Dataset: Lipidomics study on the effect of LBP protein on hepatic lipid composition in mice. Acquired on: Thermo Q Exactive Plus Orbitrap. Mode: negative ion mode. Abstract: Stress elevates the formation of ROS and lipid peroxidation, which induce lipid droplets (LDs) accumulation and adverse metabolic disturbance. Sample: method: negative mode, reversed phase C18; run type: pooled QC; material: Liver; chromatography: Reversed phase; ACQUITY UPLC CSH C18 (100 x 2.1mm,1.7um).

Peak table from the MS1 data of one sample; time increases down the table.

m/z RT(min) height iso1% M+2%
324.8460 0.03 1.0e5 - -
224.9084 0.03 4.1e5 - -
656.7151 0.04 1.7e5 26 -
252.9161 0.04 1.5e5 - -
511.7927 0.04 1.1e5 24 -
348.8588 0.04 1.1e5 - -
266.9681 0.04 9.3e4 - -
673.7050 0.04 9.0e4 31 -
225.8969 0.06 5.2e5 - -
239.9491 0.06 4.2e5 - -
227.8940 0.06 1.6e5 - -
241.9461 0.06 1.3e5 - -
215.8680 0.34 3.1e5 - -
217.8650 0.34 1.8e5 - -
229.9202 0.34 1.0e5 - -
207.8363 0.36 9.3e4 - -
205.8392 0.36 8.6e4 - -
212.9104 0.55 2.4e5 - -
243.9059 0.62 8.2e4 - -
243.9529 0.64 7.6e4 - -
242.9056 0.66 3.4e5 - -
228.8534 0.75 1.3e5 - -
802.5603 0.75 1.3e5 58 -
287.9034 0.75 1.2e5 - -
243.9133 0.75 8.3e4 - -
826.5610 0.75 7.9e4 61 -
274.8956 0.78 8.6e4 - -
201.8585 0.82 1.2e6 - -
200.8512 0.82 9.4e5 - -
299.7761 0.82 6.8e5 26 16
340.9400 0.82 5.0e5 24 8
259.9005 0.82 4.1e5 - -
215.8455 0.82 3.6e5 - -
300.7840 0.82 3.5e5 32 12
201.8497 0.82 3.1e5 - -
202.8568 0.82 3.1e5 - -
415.8813 0.82 2.9e5 26 -
256.9061 0.82 2.0e5 - -
303.8982 0.82 2.0e5 25 -
312.8360 0.82 1.7e5 22 -
216.8533 0.82 1.6e5 - -
401.8807 0.82 1.6e5 - -
358.8259 0.82 1.4e5 - -
385.8857 0.82 1.4e5 30 -
326.8881 0.82 1.4e5 26 -
222.8404 0.82 1.3e5 - -
283.7812 0.82 1.3e5 26 -
517.8007 0.82 1.1e5 51 23
297.7816 0.82 1.1e5 - -
216.8457 0.82 8.3e4 - -
402.8812 0.82 8.3e4 29 -
301.9553 0.82 7.7e4 18 -
244.8485 0.82 7.5e4 - -
260.8984 0.84 1.1e5 - -
321.8139 0.87 9.1e5 - -
234.8196 0.87 5.5e5 - -
323.8109 0.87 3.4e5 - -
236.8167 0.87 2.3e5 - -
219.8323 0.87 1.6e5 - -
277.8744 0.87 1.4e5 - -
235.8198 0.87 1.3e5 - -
329.8458 0.87 1.2e5 - -
255.8220 0.89 4.1e5 - -
257.8189 0.89 4.0e5 - -
263.7721 0.89 3.7e5 - -
219.8450 0.89 1.3e5 - -
320.8173 0.89 1.1e5 - -
209.8333 0.91 7.1e5 - -
501.0916 0.91 2.7e5 - -
219.8913 0.91 2.5e5 - -
203.7986 0.93 6.0e5 - -
300.0377 0.93 5.9e5 - -
200.8049 0.93 5.4e5 - -
369.0613 0.93 4.5e5 - -
273.8270 0.93 4.4e5 - -
530.1290 0.93 4.4e5 - -
337.0774 0.93 2.7e5 - -
521.0334 0.93 2.1e5 - -
229.9202 0.93 1.0e5 - -
321.0436 0.96 8.7e5 - -
341.1088 0.96 8.5e5 - -
530.2794 0.96 8.2e5 27 -
666.3189 0.96 7.5e5 39 -
408.0829 0.96 7.3e5 - -
231.9313 0.96 6.6e5 - -
303.0498 0.96 6.6e5 - -
427.1796 0.96 5.8e5 - -
637.2842 0.96 5.2e5 33 -
237.0910 0.96 5.0e5 - -
327.0235 0.96 4.3e5 - -
431.1113 0.96 3.9e5 - -
418.0002 0.96 3.9e5 - -
286.0599 0.96 3.9e5 - -
510.2529 0.96 3.8e5 - -
549.1670 0.96 3.5e5 - -
254.0336 0.96 2.8e5 - -
441.0915 0.96 2.4e5 - -
242.0665 0.96 2.4e5 - -
208.0643 0.96 2.2e5 - -
320.0077 0.96 2.1e5 - -
221.0661 0.96 2.0e5 - -
570.2271 0.96 1.6e5 - -
226.9961 0.97 1.1e6 - -
249.0219 0.97 1.1e6 - -
334.0814 0.97 6.2e5 - -
392.0882 0.97 5.4e5 - -
1029.5762 0.97 4.8e5 44 -
251.9513 0.97 4.5e5 - -
275.0540 0.97 3.8e5 - -
429.1261 0.97 3.7e5 - -
500.2682 0.97 3.7e5 - -
248.1137 0.97 3.6e5 - -
397.1158 0.97 3.6e5 - -
276.0407 0.97 3.4e5 - -
244.0590 0.97 2.7e5 - -
228.9929 0.97 2.6e5 - -
248.9566 0.97 2.5e5 - -
272.0542 0.97 2.5e5 - -
234.9561 0.97 2.4e5 - -
328.9627 0.97 2.3e5 - -
333.9992 0.97 2.1e5 - -
401.0506 0.97 2.0e5 - -
404.9663 0.99 1.3e6 - -
406.9634 0.99 1.1e6 - -
661.2821 0.99 9.6e5 27 -
496.2737 0.99 9.5e5 34 -
517.2827 0.99 9.5e5 26 -
506.2752 0.99 7.5e5 - -
572.2437 0.99 6.8e5 - -
225.0611 0.99 5.6e5 - -
208.9850 0.99 5.2e5 - -
610.2689 0.99 4.7e5 - -
282.0841 0.99 3.7e5 - -
580.2563 0.99 3.6e5 - -
360.0586 0.99 3.3e5 - -
455.1018 0.99 3.3e5 - -
229.1078 0.99 3.1e5 - -
453.2123 0.99 3.0e5 - -
242.0791 0.99 2.3e5 - -
293.0779 0.99 2.2e5 - -
433.9744 0.99 2.1e5 - -
414.0697 0.99 2.0e5 - -
352.1227 0.99 2.0e5 - -
253.0925 0.99 1.9e5 - -
370.9726 0.99 1.6e5 - -
231.1234 1.01 1.4e6 - -
474.1469 1.01 1.3e6 38 -
304.0706 1.01 1.1e6 - -
345.0969 1.01 9.8e5 - -
440.1626 1.01 8.9e5 - -
311.0495 1.01 6.7e5 - -
366.1089 1.01 6.5e5 - -
352.0821 1.01 6.1e5 - -
335.0608 1.01 5.7e5 - -
518.1787 1.01 4.7e5 - -
298.0222 1.01 4.7e5 - -
323.0594 1.01 4.5e5 - -
262.1294 1.01 4.3e5 - -
677.2557 1.01 4.2e5 - -
674.3657 1.01 4.1e5 - -
484.2738 1.01 3.8e5 42 -
202.1080 1.01 3.8e5 - -
209.0662 1.01 3.8e5 - -
588.2175 1.01 3.8e5 - -
337.0948 1.01 3.6e5 - -
308.0988 1.01 3.4e5 - -
442.1595 1.01 3.3e5 - -
552.1634 1.01 3.3e5 - -
388.1179 1.01 3.1e5 - -
598.1541 1.01 2.5e5 - -
292.1402 1.01 2.4e5 - -
340.9600 1.01 2.4e5 - -
313.1083 1.01 2.4e5 - -
623.3051 1.01 2.1e5 - -
296.1138 1.01 2.1e5 - -
342.1123 1.01 1.8e5 - -
323.1245 1.01 1.7e5 - -
408.1309 1.01 1.6e5 - -
463.1360 1.01 1.6e5 - -
431.2108 1.01 1.4e5 - -
344.1348 1.04 1.3e6 - -
279.0889 1.04 1.2e6 - -
299.0983 1.04 7.6e5 - -
248.0539 1.04 4.2e5 - -
566.2780 1.04 4.0e5 - -
288.0758 1.04 3.7e5 - -
369.1333 1.04 3.7e5 - -
334.0746 1.04 3.7e5 - -
207.9682 1.04 3.7e5 - -
201.1127 1.04 3.1e5 - -
347.1093 1.04 2.9e5 - -
650.2601 1.04 2.9e5 - -
278.0928 1.04 2.8e5 - -
351.0347 1.04 2.8e5 - -
214.0481 1.04 2.3e5 - -
271.0700 1.04 1.9e5 - -
219.0134 1.04 1.9e5 - -
395.0107 1.04 1.7e5 - -
323.0983 1.04 1.7e5 - -
303.0831 1.04 1.2e5 - -
